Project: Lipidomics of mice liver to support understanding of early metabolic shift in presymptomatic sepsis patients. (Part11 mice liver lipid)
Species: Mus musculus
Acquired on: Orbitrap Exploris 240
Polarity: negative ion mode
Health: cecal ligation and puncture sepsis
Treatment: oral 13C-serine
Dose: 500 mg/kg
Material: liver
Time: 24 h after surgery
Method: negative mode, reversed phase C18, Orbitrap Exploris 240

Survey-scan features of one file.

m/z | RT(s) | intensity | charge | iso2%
308.907 | 45 | 1.0e5 | - | -
762.772 | 45 | 9.1e4 | - | -
308.935 | 45 | 7.7e4 | - | -
328.881 | 45 | 7.5e4 | - | -
616.839 | 45 | 5.8e4 | - | -
570.846 | 45 | 2.9e5 | - | -
338.984 | 45 | 2.7e5 | - | -
310.870 | 45 | 2.4e5 | - | -
381.950 | 45 | 2.3e5 | - | -
638.834 | 45 | 2.1e5 | - | -
203.074 | 45 | 1.9e5 | - | -
447.058 | 45 | 1.7e5 | - | -
456.991 | 45 | 1.6e5 | - | -
369.080 | 45 | 1.6e5 | - | -
700.804 | 45 | 1.4e5 | - | -
316.888 | 45 | 1.4e5 | - | -
549.090 | 45 | 1.3e5 | - | -
586.820 | 45 | 1.3e5 | - | -
430.860 | 45 | 1.2e5 | - | -
508.816 | 45 | 1.2e5 | - | -
641.297 | 45 | 9.2e4 | - | -
440.828 | 45 | 9.0e4 | - | -
234.761 | 45 | 8.8e4 | - | -
510.990 | 45 | 8.4e4 | - | -
296.882 | 45 | 7.9e4 | - | -
684.827 | 45 | 6.8e4 | - | -
628.807 | 45 | 6.3e4 | - | -
372.901 | 46 | 3.5e5 | - | -
371.957 | 46 | 2.8e5 | - | -
368.006 | 46 | 2.5e5 | - | -
431.027 | 46 | 2.2e5 | - | -
632.817 | 46 | 1.7e5 | - | -
370.044 | 46 | 1.5e5 | - | -
554.869 | 46 | 9.3e4 | - | -
394.039 | 46 | 8.9e4 | - | -
362.874 | 46 | 8.8e4 | - | -
568.015 | 46 | 8.4e4 | - | -
353.049 | 46 | 8.3e4 | - | -
644.789 | 46 | 8.0e4 | - | -
326.187 | 46 | 6.7e4 | - | -
492.832 | 46 | 6.5e4 | - | -
386.931 | 47 | 2.1e5 | - | -
367.918 | 47 | 1.9e5 | - | -
297.153 | 47 | 1.6e5 | - | -
377.947 | 47 | 1.3e5 | - | -
388.928 | 47 | 9.1e4 | - | -
343.994 | 47 | 9.0e4 | - | -
265.148 | 47 | 7.3e4 | - | -
290.934 | 47 | 6.7e4 | - | -
232.764 | 48 | 1.1e5 | - | -
424.911 | 48 | 6.4e4 | - | -
706.821 | 48 | 6.4e4 | - | -
560.819 | 48 | 6.2e4 | - | -
451.016 | 49 | 1.2e5 | - | -
373.039 | 49 | 2.9e5 | 1 | -
409.930 | 49 | 1.4e5 | - | -
411.927 | 49 | 8.0e4 | - | -
419.959 | 49 | 7.0e4 | - | -
415.086 | 49 | 6.9e4 | - | -
230.766 | 50 | 6.6e4 | - | -
459.040 | 50 | 1.3e5 | 1 | 28
325.996 | 50 | 9.5e4 | - | -
327.994 | 50 | 7.5e4 | - | -
666.060 | 51 | 8.2e4 | - | -
619.289 | 51 | 7.1e4 | - | -
461.000 | 51 | 6.9e4 | - | -
479.029 | 52 | 1.6e5 | - | -
497.034 | 52 | 1.5e5 | 1 | -
473.054 | 52 | 1.5e5 | - | -
470.979 | 52 | 1.4e5 | - | -
396.001 | 52 | 1.3e5 | - | -
460.949 | 52 | 1.2e5 | - | -
401.052 | 52 | 1.2e5 | - | -
451.966 | 52 | 1.2e5 | - | -
421.226 | 52 | 1.1e5 | 1 | -
497.954 | 52 | 1.1e5 | - | -
280.941 | 52 | 6.4e4 | - | -
397.001 | 52 | 6.3e4 | - | -
507.983 | 52 | 6.0e4 | - | -
445.978 | 52 | 5.9e4 | - | -
432.221 | 53 | 9.6e4 | - | -
576.803 | 53 | 6.7e4 | - | -
586.315 | 54 | 1.0e5 | - | -
226.966 | 54 | 7.5e4 | - | -
423.927 | 54 | 2.6e5 | 1 | 76
443.985 | 54 | 1.9e5 | 1 | -
297.047 | 54 | 1.0e5 | 1 | -
210.012 | 54 | 9.6e4 | - | -
768.791 | 54 | 6.7e4 | - | -
465.014 | 54 | 6.2e4 | - | -
211.009 | 55 | 6.4e4 | - | -
387.037 | 55 | 6.2e4 | - | -
207.837 | 56 | 1.5e5 | - | -
562.315 | 56 | 7.7e4 | - | -
437.943 | 57 | 3.1e5 | 1 | -
305.927 | 57 | 5.6e4 | - | -
449.969 | 58 | 2.9e5 | - | -
224.028 | 58 | 1.1e5 | - | -
475.035 | 58 | 7.6e4 | - | -
225.025 | 58 | 7.5e4 | - | -
